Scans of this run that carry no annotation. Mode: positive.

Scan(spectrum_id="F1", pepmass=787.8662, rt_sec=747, peakList=[(158.9622, 22), (200.9508, 17), (226.9491, 100), (243.9399, 23), (311.9243, 31), (362.9245, 31), (379.9170, 29), (430.9110, 28), (446.8964, 18), (447.8998, 29)])

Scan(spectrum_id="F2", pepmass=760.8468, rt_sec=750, peakList=[(158.9668, 22), (200.9519, 29), (216.9229, 31), (226.9508, 100), (294.9381, 30), (352.8993, 19), (354.8990, 21), (362.9316, 17), (420.8848, 38), (422.8774, 16)])

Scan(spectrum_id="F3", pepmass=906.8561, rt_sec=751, peakList=[(226.9503, 84), (294.9357, 31), (362.9281, 51), (363.9350, 19), (430.9102, 100), (431.9315, 24), (498.9044, 24), (566.8842, 32), (634.8826, 17), (645.2896, 16)])

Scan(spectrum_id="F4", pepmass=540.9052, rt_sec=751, peakList=[(132.9801, 13), (135.0004, 21), (158.9630, 28), (200.9510, 100), (226.9520, 24), (240.9727, 18), (267.0463, 15), (354.8930, 15), (369.1414, 13), (539.3850, 16)])

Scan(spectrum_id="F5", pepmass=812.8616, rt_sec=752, peakList=[(150.1271, 100), (158.9624, 31), (226.9532, 40), (336.9258, 27), (404.9117, 23), (430.9145, 22), (472.9045, 37), (540.8885, 65), (608.8684, 42), (748.8086, 20)])

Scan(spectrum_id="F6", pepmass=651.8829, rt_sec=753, peakList=[(158.9638, 42), (226.9508, 100), (242.9307, 26), (311.9335, 41), (378.9061, 26), (379.9152, 24), (380.9310, 26), (430.9106, 30), (447.9080, 33), (498.9021, 21)])

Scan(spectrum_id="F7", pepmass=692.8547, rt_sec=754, peakList=[(120.9880, 18), (200.9543, 43), (216.9232, 49), (218.9191, 35), (226.9510, 100), (285.0132, 31), (352.8438, 19), (362.9258, 24), (420.9013, 18), (472.9059, 19)])

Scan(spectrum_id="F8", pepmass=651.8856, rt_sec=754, peakList=[(150.1332, 13), (158.9648, 21), (200.9530, 17), (226.9537, 100), (227.9583, 15), (239.9744, 21), (242.9215, 13), (244.9357, 14), (336.9301, 14), (381.1237, 14)])

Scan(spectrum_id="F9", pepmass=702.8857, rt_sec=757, peakList=[(158.9639, 19), (191.0300, 5), (216.9242, 5), (226.9527, 100), (227.9550, 8), (294.9435, 10), (332.2163, 5), (362.9301, 22), (430.9108, 13), (696.8826, 5)])

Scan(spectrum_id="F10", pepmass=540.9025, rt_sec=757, peakList=[(129.9925, 30), (150.1285, 23), (158.9588, 29), (200.9523, 100), (224.9445, 18), (226.9604, 35), (301.2102, 17), (327.2149, 19), (391.2141, 16), (524.5291, 16)])

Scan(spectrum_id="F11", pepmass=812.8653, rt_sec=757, peakList=[(150.1303, 100), (158.9710, 17), (200.9514, 21), (226.9525, 47), (379.9129, 17), (472.9013, 38), (498.8995, 17), (540.8970, 32), (608.8774, 31), (676.8831, 26)])

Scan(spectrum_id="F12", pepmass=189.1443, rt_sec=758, peakList=[(112.9923, 10), (133.9075, 18), (134.0957, 100), (135.0989, 11), (148.1178, 27), (149.1201, 70), (150.1236, 12), (160.0940, 11), (173.1092, 16), (176.1373, 10)])

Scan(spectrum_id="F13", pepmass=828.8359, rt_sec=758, peakList=[(200.9480, 31), (216.9240, 25), (226.9538, 100), (265.9634, 24), (352.9009, 28), (404.9123, 25), (420.8871, 40), (422.9011, 21), (488.8613, 29), (491.0292, 26)])

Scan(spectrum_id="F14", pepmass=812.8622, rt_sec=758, peakList=[(150.1259, 100), (158.9666, 18), (226.9509, 77), (336.9220, 26), (362.9307, 19), (404.9240, 32), (430.9132, 28), (472.9022, 42), (540.8868, 36), (608.8816, 21)])

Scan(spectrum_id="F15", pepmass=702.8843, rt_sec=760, peakList=[(158.9638, 12), (200.9527, 5), (201.8859, 5), (226.9528, 100), (294.9414, 14), (352.9044, 4), (362.9274, 36), (430.9151, 11), (498.9168, 4), (598.4337, 4)])

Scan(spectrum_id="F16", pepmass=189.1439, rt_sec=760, peakList=[(100.9552, 11), (130.0666, 11), (134.0966, 80), (135.0996, 29), (146.0984, 12), (149.1201, 100), (158.0934, 11), (173.1075, 17), (174.1163, 11), (175.1351, 11)])

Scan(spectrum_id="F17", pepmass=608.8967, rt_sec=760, peakList=[(129.9917, 12), (158.9644, 18), (200.9520, 100), (226.9523, 30), (265.9738, 18), (336.9290, 24), (404.9208, 10), (448.8420, 9), (605.4111, 12), (606.7045, 10)])

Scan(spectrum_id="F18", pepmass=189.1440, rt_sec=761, peakList=[(107.0735, 17), (119.0708, 19), (134.0970, 100), (135.0992, 35), (144.0811, 15), (149.1190, 70), (150.1323, 14), (159.0889, 30), (160.1104, 16), (161.1041, 15)])

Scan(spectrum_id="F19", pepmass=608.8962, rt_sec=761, peakList=[(200.9518, 86), (226.9517, 61), (294.9443, 20), (336.9251, 100), (339.0759, 14), (404.9111, 59), (405.9234, 14), (430.8914, 14), (430.9203, 16), (474.9394, 14)])

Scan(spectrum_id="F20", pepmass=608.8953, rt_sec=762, peakList=[(158.9632, 12), (200.9510, 100), (226.9452, 23), (256.2294, 11), (268.9371, 13), (270.9797, 17), (271.0504, 13), (336.9265, 17), (362.9144, 13), (365.1966, 12)])

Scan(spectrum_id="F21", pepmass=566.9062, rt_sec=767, peakList=[(90.9786, 11), (139.1463, 5), (158.9651, 57), (172.1188, 6), (173.0758, 6), (226.9532, 100), (252.9707, 7), (265.1778, 7), (275.8945, 6), (294.9472, 6)])

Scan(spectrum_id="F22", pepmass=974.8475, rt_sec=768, peakList=[(226.9506, 24), (294.9290, 20), (362.9213, 47), (430.9078, 100), (498.8991, 77), (499.9100, 33), (566.8873, 94), (634.8684, 28), (702.8740, 30), (770.8165, 19)])

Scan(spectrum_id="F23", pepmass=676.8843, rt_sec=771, peakList=[(158.9584, 18), (200.8864, 19), (200.9525, 66), (226.9488, 38), (336.9250, 100), (404.9127, 64), (406.9560, 24), (430.9159, 18), (472.8954, 34), (587.9854, 20)])

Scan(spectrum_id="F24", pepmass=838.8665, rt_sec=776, peakList=[(123.0434, 8), (158.9636, 10), (200.9514, 9), (226.9521, 81), (227.9449, 9), (353.9172, 9), (362.9274, 58), (406.9887, 9), (430.9171, 100), (498.9019, 28)])

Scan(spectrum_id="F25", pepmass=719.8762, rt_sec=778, peakList=[(107.9656, 24), (158.9649, 49), (193.0849, 21), (226.9535, 100), (294.9441, 27), (336.9219, 22), (362.9293, 28), (378.9126, 28), (420.8807, 20), (539.9595, 21)])

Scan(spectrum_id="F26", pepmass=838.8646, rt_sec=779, peakList=[(217.1246, 12), (226.9512, 100), (227.9507, 17), (294.9408, 23), (356.7117, 12), (362.9261, 81), (430.9154, 93), (431.9124, 20), (498.9006, 43), (566.8856, 14)])

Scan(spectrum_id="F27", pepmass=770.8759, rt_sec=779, peakList=[(160.9659, 10), (226.9519, 100), (227.9571, 18), (228.9554, 9), (294.9389, 14), (362.9292, 56), (363.9304, 11), (430.9144, 47), (431.9121, 9), (498.9099, 18)])

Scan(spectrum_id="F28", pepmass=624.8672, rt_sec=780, peakList=[(149.0255, 16), (158.9647, 36), (200.9517, 41), (216.9236, 42), (218.9153, 23), (226.9519, 100), (287.9636, 15), (336.9251, 24), (621.9093, 17), (623.3657, 26)])

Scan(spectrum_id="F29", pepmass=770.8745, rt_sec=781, peakList=[(158.9652, 19), (226.9509, 100), (227.9532, 15), (294.9370, 26), (362.9275, 53), (363.9368, 10), (430.9108, 50), (434.9548, 9), (442.8432, 9), (498.8977, 20)])

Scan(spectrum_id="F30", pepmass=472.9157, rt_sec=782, peakList=[(129.9844, 29), (158.9623, 38), (200.9517, 100), (203.0348, 29), (226.9542, 31), (249.1550, 43), (279.1001, 38), (311.1828, 32), (341.2466, 41), (470.4457, 45)])

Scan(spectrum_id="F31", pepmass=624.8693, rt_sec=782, peakList=[(158.9633, 35), (171.0655, 16), (200.9527, 21), (216.9225, 47), (218.9190, 33), (219.0608, 17), (226.9503, 100), (227.9648, 18), (285.0598, 18), (344.8700, 17)])

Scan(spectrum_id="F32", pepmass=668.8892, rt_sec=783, peakList=[(158.9613, 36), (218.9342, 21), (226.9501, 100), (227.9477, 20), (294.9407, 37), (362.9326, 34), (404.9072, 23), (430.9115, 28), (498.9008, 25), (566.8758, 22)])

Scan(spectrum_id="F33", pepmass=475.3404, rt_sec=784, peakList=[(135.0109, 56), (200.9524, 100), (240.0539, 48), (243.9362, 58), (246.0513, 62), (254.9398, 44), (319.1886, 70), (348.1037, 49), (417.2782, 51), (473.3198, 67)])

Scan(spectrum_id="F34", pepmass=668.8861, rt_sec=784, peakList=[(158.9633, 30), (200.9518, 30), (226.9532, 100), (328.9078, 21), (362.9238, 22), (396.8964, 47), (430.9113, 79), (498.9004, 45), (566.8867, 50), (634.8650, 24)])

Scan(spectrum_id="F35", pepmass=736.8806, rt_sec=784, peakList=[(158.9646, 24), (226.9517, 100), (336.9221, 19), (362.9280, 61), (430.9145, 29), (462.8635, 21), (464.8764, 25), (498.9052, 37), (634.8702, 35), (702.8521, 26)])

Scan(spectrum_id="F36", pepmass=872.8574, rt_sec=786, peakList=[(226.9492, 100), (294.9328, 21), (362.9248, 29), (430.9128, 35), (432.2049, 12), (498.8908, 24), (566.8884, 15), (600.8348, 14), (702.8537, 22), (870.4899, 14)])

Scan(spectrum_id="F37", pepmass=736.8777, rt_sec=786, peakList=[(226.9503, 100), (268.9355, 12), (294.9372, 19), (362.9317, 49), (394.8783, 17), (430.9130, 29), (432.9334, 15), (498.8884, 35), (540.8787, 12), (634.8768, 16)])

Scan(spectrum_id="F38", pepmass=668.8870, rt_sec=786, peakList=[(158.9610, 29), (200.9522, 21), (226.9490, 100), (294.9350, 27), (362.9275, 48), (430.9134, 52), (464.8669, 18), (488.8772, 15), (498.8977, 32), (566.8857, 29)])

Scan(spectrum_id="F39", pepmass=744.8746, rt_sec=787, peakList=[(158.9605, 17), (200.9515, 69), (226.9496, 64), (265.9666, 16), (336.9229, 100), (337.9301, 20), (362.9272, 15), (404.9094, 67), (472.9046, 25), (498.8902, 17)])

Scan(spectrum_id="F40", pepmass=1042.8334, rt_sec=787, peakList=[(158.9618, 37), (226.9500, 100), (362.9279, 63), (430.9093, 56), (498.8984, 53), (566.8903, 76), (634.8709, 45), (702.8659, 58), (704.8751, 19), (838.8337, 23)])

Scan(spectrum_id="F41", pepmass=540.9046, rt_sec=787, peakList=[(158.9639, 8), (174.9568, 7), (175.9569, 6), (200.9515, 100), (201.9532, 12), (226.9468, 13), (242.9394, 12), (310.9203, 6), (378.9111, 8), (539.3345, 7)])

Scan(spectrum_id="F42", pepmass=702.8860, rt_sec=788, peakList=[(158.9632, 22), (226.9506, 100), (227.9524, 6), (228.9538, 4), (294.9384, 9), (362.9231, 35), (430.9115, 16), (431.9195, 4), (498.8943, 4), (566.8765, 5)])

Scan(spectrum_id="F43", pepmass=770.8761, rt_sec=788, peakList=[(158.9652, 16), (226.9507, 100), (227.9535, 10), (228.9523, 7), (294.9395, 11), (362.9250, 67), (430.9120, 48), (431.9188, 5), (498.8985, 11), (566.8778, 5)])

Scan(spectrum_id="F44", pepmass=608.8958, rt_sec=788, peakList=[(158.9623, 10), (200.9512, 100), (226.9493, 15), (242.9223, 9), (243.9408, 5), (268.9377, 5), (310.9313, 5), (336.9278, 15), (378.9144, 6), (404.9132, 5)])

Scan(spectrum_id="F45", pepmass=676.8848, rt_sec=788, peakList=[(158.9650, 14), (174.9573, 8), (200.9508, 100), (226.9515, 26), (268.9338, 7), (336.9251, 62), (337.9268, 16), (404.9115, 13), (446.8994, 13), (472.8969, 7)])

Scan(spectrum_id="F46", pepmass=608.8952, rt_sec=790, peakList=[(158.9614, 6), (200.9524, 100), (201.9555, 8), (226.9501, 21), (268.9412, 13), (336.9236, 18), (337.9277, 6), (362.9276, 6), (404.9066, 7), (576.3486, 5)])

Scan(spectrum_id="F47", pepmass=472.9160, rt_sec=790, peakList=[(107.9650, 12), (158.9613, 17), (174.9424, 14), (200.9524, 100), (226.9495, 52), (244.9748, 13), (268.9590, 13), (269.9489, 14), (307.1489, 12), (471.2427, 12)])

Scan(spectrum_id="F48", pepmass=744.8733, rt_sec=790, peakList=[(158.9638, 27), (200.9515, 80), (226.9523, 71), (274.8463, 12), (336.9244, 100), (337.9277, 14), (404.9115, 44), (446.8969, 17), (472.9063, 23), (540.8907, 16)])

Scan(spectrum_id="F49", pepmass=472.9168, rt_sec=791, peakList=[(129.9846, 16), (174.9501, 28), (200.9500, 100), (201.9473, 17), (226.9439, 15), (227.0998, 17), (242.9259, 21), (292.8967, 15), (402.1664, 18), (439.7475, 16)])

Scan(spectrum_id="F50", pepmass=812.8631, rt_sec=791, peakList=[(158.9616, 17), (184.0758, 32), (226.9516, 100), (336.9284, 54), (345.0677, 19), (404.9174, 46), (430.9113, 23), (472.9008, 37), (473.9286, 17), (582.8733, 20)])

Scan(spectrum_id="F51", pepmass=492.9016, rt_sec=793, peakList=[(151.0718, 17), (158.9633, 16), (203.9158, 18), (220.9328, 100), (274.8019, 16), (288.9209, 30), (318.7914, 17), (363.8022, 16), (395.7769, 18), (450.8495, 18)])

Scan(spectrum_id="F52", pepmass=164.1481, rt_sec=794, peakList=[(107.0823, 17), (118.9640, 20), (121.0788, 18), (134.0951, 100), (135.1040, 48), (136.1046, 31), (147.0871, 21), (148.1119, 37), (149.1157, 43), (152.0718, 23)])

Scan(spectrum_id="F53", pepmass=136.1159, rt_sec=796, peakList=[(91.0541, 8), (91.1085, 7), (106.0638, 19), (107.0673, 7), (108.0871, 9), (120.0799, 38), (121.0868, 100), (122.0916, 14), (133.0882, 6), (134.0948, 17)])

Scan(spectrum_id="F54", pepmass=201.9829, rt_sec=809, peakList=[(97.9476, 19), (114.0885, 19), (114.9760, 19), (115.9598, 45), (122.9504, 34), (140.9585, 55), (150.9520, 19), (158.9706, 100), (169.9007, 18), (176.9807, 33)])

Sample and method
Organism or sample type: Acropora yongei
Instrument: maXis
Material: coral tissue extract
Extract: 70% methanol
Method: C18 UPLC, positive ESI, maXis Q-TOF
Project: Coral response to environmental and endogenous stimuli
